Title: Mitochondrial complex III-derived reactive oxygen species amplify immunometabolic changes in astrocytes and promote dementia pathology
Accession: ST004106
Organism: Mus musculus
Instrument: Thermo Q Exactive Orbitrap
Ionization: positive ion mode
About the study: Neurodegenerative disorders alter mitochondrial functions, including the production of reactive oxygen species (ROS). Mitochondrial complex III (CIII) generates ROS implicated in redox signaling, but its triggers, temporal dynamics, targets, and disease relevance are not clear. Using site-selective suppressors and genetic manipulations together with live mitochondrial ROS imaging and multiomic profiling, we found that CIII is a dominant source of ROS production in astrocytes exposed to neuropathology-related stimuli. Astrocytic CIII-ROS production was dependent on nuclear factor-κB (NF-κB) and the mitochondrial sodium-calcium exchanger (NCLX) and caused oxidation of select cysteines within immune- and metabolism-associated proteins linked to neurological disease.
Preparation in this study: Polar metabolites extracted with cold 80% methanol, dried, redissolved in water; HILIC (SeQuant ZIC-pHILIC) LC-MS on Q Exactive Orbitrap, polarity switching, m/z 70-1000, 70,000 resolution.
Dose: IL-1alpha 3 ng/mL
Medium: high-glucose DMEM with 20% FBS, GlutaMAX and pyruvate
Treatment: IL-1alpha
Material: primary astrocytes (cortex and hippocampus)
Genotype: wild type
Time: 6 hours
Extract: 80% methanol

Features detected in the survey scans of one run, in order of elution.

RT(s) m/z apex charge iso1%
657 89.060 6.5e4 - -
657 240.142 6.4e4 - -
657 387.051 6.2e4 - -
657 160.096 5.9e4 - -
657 311.123 5.3e4 - -
658 255.043 4.2e5 - -
658 188.040 4.0e5 1 15
658 185.032 3.9e5 - -
658 347.084 3.7e5 - -
658 190.107 3.4e5 - -
658 252.107 3.3e5 1 19
658 105.042 3.3e5 - -
658 360.085 3.1e5 - -
658 381.078 2.9e5 - -
658 147.112 2.8e5 - -
658 170.092 2.6e5 - -
658 184.026 2.5e5 - -
658 382.067 1.9e5 - -
658 263.073 1.4e5 - -
658 296.070 1.4e5 - -
658 568.184 1.2e5 - -
658 151.047 1.2e5 - -
658 115.086 1.1e5 - -
658 244.165 1.0e5 - -
658 465.116 1.0e5 - -
658 248.160 9.5e4 - -
658 133.097 8.8e4 - -
658 389.177 7.3e4 - -
658 158.165 6.5e4 - -
658 213.093 4.2e4 - -
659 113.071 2.7e5 - -
659 160.060 2.5e5 - -
659 385.128 2.2e5 - -
659 178.058 1.5e5 - -
659 177.100 1.4e5 - -
659 272.171 1.4e5 - -
659 487.098 1.2e5 - -
659 152.031 1.1e5 - -
659 760.582 1.1e5 - -
659 123.079 8.4e4 - -
659 126.066 7.6e4 - -
659 356.078 7.5e4 - -
659 237.196 7.1e4 - -
659 276.085 7.0e4 - -
659 94.052 6.0e4 - -
659 138.066 4.6e4 - -
660 199.144 3.8e5 - -
660 241.129 3.7e5 - -
660 229.067 2.9e5 - -
660 250.051 2.6e5 - -
660 272.073 1.4e5 2 49
660 200.103 1.3e5 - -
660 290.084 1.3e5 - -
660 215.114 8.4e4 - -
660 267.022 6.9e4 - -
660 116.143 6.6e4 - -
660 443.092 5.7e4 - -
661 421.110 2.9e5 - -
661 416.127 2.3e5 1 17
661 184.045 1.6e5 - -
661 438.109 1.4e5 - -
661 548.170 8.5e4 - -
661 120.055 5.6e4 - -
663 352.111 2.5e5 1 26
663 270.148 1.2e5 - -
663 409.061 9.6e4 - -
663 421.097 9.4e4 - -
663 166.069 5.4e4 - -
663 298.082 5.0e4 - -
664 381.150 1.4e5 - -
664 346.570 9.2e4 - -
664 304.031 6.3e4 - -
665 359.168 2.0e5 - -
665 494.150 1.8e5 - -
665 86.096 1.4e5 - -
665 325.579 1.3e5 - -
665 184.104 1.1e5 - -
665 435.102 9.1e4 - -
665 407.096 8.8e4 - -
665 424.195 8.1e4 - -
665 128.107 7.3e4 - -
665 162.113 5.5e4 - -
666 215.571 3.3e5 - -
666 469.656 2.6e5 - -
666 98.983 2.4e5 - -
666 316.573 1.8e5 - -
666 542.654 1.7e5 - -
666 339.142 1.6e5 - -
666 347.155 1.5e5 - -
666 425.043 1.2e5 - -
666 578.226 1.2e5 - -
666 285.042 9.3e4 - -
666 531.136 8.7e4 - -
666 295.595 8.1e4 - -
666 125.025 3.8e4 - -
667 104.107 3.6e5 - -
667 184.055 3.2e5 - -
667 184.094 2.9e5 - -
667 283.045 1.6e5 - -
667 297.581 1.4e5 - -
667 297.588 1.3e5 - -
667 634.186 1.1e5 2 47
669 242.126 4.3e5 - -
669 440.132 1.8e5 2 58
669 91.783 1.5e5 - -
669 451.122 1.4e5 - -
669 207.058 1.2e5 - -
669 159.157 1.0e5 - -
669 441.175 8.6e4 - -
669 572.186 7.1e4 - -
669 270.063 4.5e4 - -
670 140.011 2.2e5 - -
670 86.096 1.5e5 - -
670 266.063 1.5e5 - -
670 176.139 1.2e5 - -
670 529.112 1.1e5 - -
670 543.155 1.1e5 - -
670 674.221 9.0e4 - -
670 433.113 8.6e4 - -
670 392.287 8.0e4 - -
670 718.174 4.1e4 - -
670 329.004 4.0e4 - -
671 307.090 3.4e5 - -
671 696.193 3.4e5 1 41
671 166.026 2.9e5 - -
671 124.024 2.5e5 - -
671 514.126 1.3e5 1 35
671 531.665 1.1e5 - -
671 459.184 1.0e5 - -
671 377.150 8.9e4 - -
671 80.973 8.4e4 - -
671 284.073 8.3e4 - -
671 213.141 8.3e4 - -
671 593.673 8.2e4 - -
671 685.207 7.8e4 - -
671 348.599 4.8e4 - -
672 184.057 3.5e5 - -
672 747.216 1.1e5 - -
672 604.661 7.9e4 2 50
672 399.074 7.8e4 - -
672 230.139 7.7e4 - -
672 759.205 4.7e4 - -
673 84.044 2.2e5 - -
673 798.239 2.1e5 1 46
673 330.060 1.5e5 - -
673 210.100 1.3e5 - -
673 76.021 1.1e5 - -
673 275.110 1.1e5 - -
674 183.061 3.4e5 - -
674 194.117 2.8e5 - -
674 820.211 2.6e5 1 50
674 372.318 2.6e5 - -
674 348.070 2.6e5 - -
674 84.064 2.0e5 - -
674 389.344 1.4e5 - -
674 218.113 1.3e5 - -
674 336.139 9.5e4 - -
674 158.096 8.0e4 - -
674 551.122 4.0e4 - -
676 208.075 3.2e5 - -
676 162.022 2.1e5 - -
676 390.080 1.9e5 - -
676 308.119 1.2e5 - -
676 173.092 7.4e4 - -
677 84.044 3.9e5 - -
677 307.082 3.4e5 - -
677 371.086 1.5e5 - -
677 922.256 1.1e5 - -
677 463.124 1.1e5 - -
677 639.141 9.5e4 - -
677 386.112 8.1e4 - -
677 842.192 7.4e4 - -
677 202.055 6.0e4 - -
677 207.124 5.9e4 - -
677 229.227 5.8e4 - -
678 561.196 4.3e5 1 28
678 519.178 3.3e5 1 18
678 77.021 2.5e5 - -
678 366.143 2.3e5 - -
678 489.195 2.2e5 1 29
678 76.021 1.9e5 - -
678 366.096 1.8e5 - -
678 330.061 1.7e5 - -
678 326.107 1.5e5 - -
678 274.103 1.3e5 - -
678 638.145 1.2e5 - -
678 511.177 8.1e4 - -
678 306.075 7.4e4 - -
678 235.074 7.3e4 - -
678 393.068 7.1e4 - -
678 150.112 6.3e4 - -
678 182.081 6.3e4 - -
678 358.121 5.9e4 - -
678 327.007 5.8e4 - -
678 142.086 5.7e4 - -
679 307.101 3.4e5 - -
679 334.124 1.6e5 - -
679 291.064 1.3e5 - -
679 945.228 8.5e4 - -
679 290.080 8.4e4 - -
679 405.197 7.9e4 - -
679 142.032 7.7e4 - -
679 181.028 6.3e4 - -
679 412.112 6.3e4 - -
679 184.095 6.3e4 - -
679 122.071 5.6e4 - -
680 184.066 4.2e5 - -
680 613.212 3.9e5 1 29
680 177.087 1.3e5 - -
680 659.124 1.2e5 - -
680 386.068 1.2e5 - -
680 353.095 1.1e5 - -
680 142.035 9.0e4 - -
680 308.056 8.9e4 - -
680 944.226 7.8e4 - -
680 206.102 6.8e4 - -
680 215.157 5.5e4 - -
682 329.091 4.4e5 1 21
682 450.157 1.7e5 - -
682 635.193 1.2e5 - -
682 175.082 1.2e5 - -
682 288.118 9.7e4 - -
682 392.287 6.6e4 - -
682 141.066 6.4e4 - -
682 124.075 5.6e4 - -
682 111.079 5.4e4 - -
683 247.166 3.6e5 1 16
683 197.164 1.5e5 - -
683 432.173 1.1e5 - -
683 289.161 1.0e5 - -
683 250.105 8.8e4 - -
683 227.113 7.9e4 - -
683 134.081 6.0e4 - -
684 344.085 2.2e5 - -
684 556.191 2.2e5 - -
684 298.100 1.6e5 - -
684 252.107 7.0e4 - -
684 271.077 6.5e4 - -
684 233.149 6.4e4 - -
684 82.048 5.8e4 - -
684 345.105 5.4e4 - -
685 275.171 2.3e5 - -
685 189.087 2.1e5 - -
685 170.096 1.7e5 - -
685 157.074 1.5e5 - -
685 335.063 1.4e5 - -
685 454.155 1.1e5 - -
685 323.180 1.1e5 - -
685 232.081 1.0e5 - -
685 284.032 8.6e4 - -
685 353.107 8.5e4 - -
685 169.133 7.0e4 - -
685 178.109 6.3e4 - -
685 541.160 4.8e4 - -
686 340.027 2.1e5 - -
686 768.120 1.9e5 - -
686 499.094 1.7e5 - -
686 303.177 8.4e4 - -
686 111.044 7.5e4 - -
686 75.031 7.0e4 - -
686 80.049 6.5e4 - -
686 254.080 5.6e4 - -
686 471.140 5.6e4 - -
686 475.151 3.9e4 - -
687 230.050 2.8e5 - -
687 352.054 2.3e5 - -
687 172.060 1.9e5 - -
687 418.130 1.7e5 - -
687 122.071 7.7e4 - -
687 324.085 6.7e4 - -
687 486.104 6.5e4 - -
687 293.071 6.1e4 - -
689 131.034 3.7e5 - -
689 170.042 3.5e5 - -
689 295.113 2.8e5 - -
689 234.144 2.2e5 - -
689 464.135 2.0e5 1 37
689 595.157 1.9e5 - -
689 274.212 1.4e5 - -
689 287.063 1.3e5 - -
689 359.147 1.1e5 - -
689 85.028 1.0e5 - -
689 172.116 6.3e4 - -
689 370.003 3.7e4 - -
690 435.127 4.3e5 1 18
690 339.064 3.6e5 1 22
690 252.082 3.5e5 - -
690 148.049 3.2e5 - -
690 304.099 2.6e5 - -
690 436.142 2.5e5 - -
690 290.170 2.1e5 - -
690 226.037 2.1e5 - -
690 211.056 1.3e5 - -
690 112.087 1.3e5 - -
690 493.123 1.2e5 - -
690 131.047 1.2e5 - -
690 617.139 1.1e5 - -
690 310.112 9.7e4 - -
690 457.096 9.7e4 - -
690 151.096 9.7e4 - -
690 206.048 7.9e4 - -
690 137.082 7.2e4 - -
690 320.074 6.0e4 - -
691 192.024 3.8e5 - -
691 213.098 3.7e5 - -
691 285.118 2.0e5 - -
691 365.104 1.9e5 - -
691 227.060 7.0e4 - -
691 125.090 5.3e4 - -
692 261.155 1.9e5 - -
692 162.064 1.7e5 - -
692 270.063 1.4e5 - -
692 162.089 1.3e5 - -
692 332.038 1.2e5 - -
692 279.154 1.2e5 - -
692 218.149 9.1e4 - -
692 414.160 8.5e4 - -
692 156.083 8.3e4 - -
692 367.123 7.9e4 - -
692 148.035 6.3e4 - -
692 333.086 4.8e4 - -
693 449.142 2.6e5 - -
693 200.032 2.3e5 - -
693 491.128 2.2e5 - -
693 169.058 1.5e5 - -
693 207.081 1.2e5 - -
693 513.109 8.3e4 - -
693 471.112 7.7e4 - -
693 194.048 7.0e4 - -
693 730.235 6.5e4 - -
693 125.082 6.3e4 - -
693 248.169 6.0e4 - -
693 167.055 5.9e4 - -
693 437.145 5.8e4 - -
693 260.073 4.9e4 - -
693 148.090 4.5e4 - -
695 206.040 2.0e5 - -
695 214.090 2.0e5 - -
695 353.080 1.9e5 - -
695 145.049 1.7e5 - -
695 240.053 1.3e5 - -
695 429.074 8.7e4 - -
695 367.096 8.7e4 - -
695 166.047 7.7e4 - -
695 244.066 7.4e4 - -
695 347.228 6.6e4 - -
695 168.076 4.6e4 - -
696 163.073 4.0e5 - -
696 489.113 3.5e5 - -
696 166.054 2.3e5 - -
696 323.144 1.6e5 - -
696 345.126 1.1e5 - -
696 443.090 1.0e5 - -
696 373.163 9.9e4 - -
696 168.032 8.1e4 - -
696 511.095 7.9e4 - -
696 148.096 7.7e4 - -
696 168.051 7.4e4 - -
696 118.090 6.4e4 - -
696 266.098 5.9e4 - -
696 120.055 4.9e4 - -
696 285.092 4.7e4 - -
696 392.287 4.4e4 - -
696 161.117 4.1e4 - -
697 195.087 7.7e4 - -
697 225.084 6.9e4 - -
697 180.086 6.4e4 - -
697 294.089 6.4e4 - -
697 318.032 5.2e4 - -
697 304.016 4.4e4 - -
697 117.102 4.4e4 - -
697 182.033 4.1e4 - -
697 178.122 3.7e4 - -
698 271.103 1.7e5 - -
698 293.084 1.4e5 - -
698 165.113 8.8e4 - -
698 186.185 6.2e4 - -
698 140.082 5.6e4 - -
698 145.062 5.4e4 - -
699 227.069 7.0e4 - -
699 490.117 5.1e4 - -
699 450.119 4.7e4 - -
699 331.146 4.7e4 - -
699 438.218 4.1e4 - -
699 151.086 3.7e4 - -
701 303.066 3.0e5 - -
701 325.048 1.5e5 - -
701 186.034 9.8e4 - -
701 106.086 7.7e4 - -
701 139.050 7.4e4 - -
701 436.104 6.7e4 - -
701 451.056 5.4e4 - -
701 259.190 4.9e4 - -
701 442.052 4.5e4 - -
701 72.081 4.1e4 - -
701 296.106 4.0e4 - -
701 339.078 3.9e4 - -
701 140.107 3.9e4 - -
702 178.008 4.3e5 - -
702 273.119 2.6e5 - -
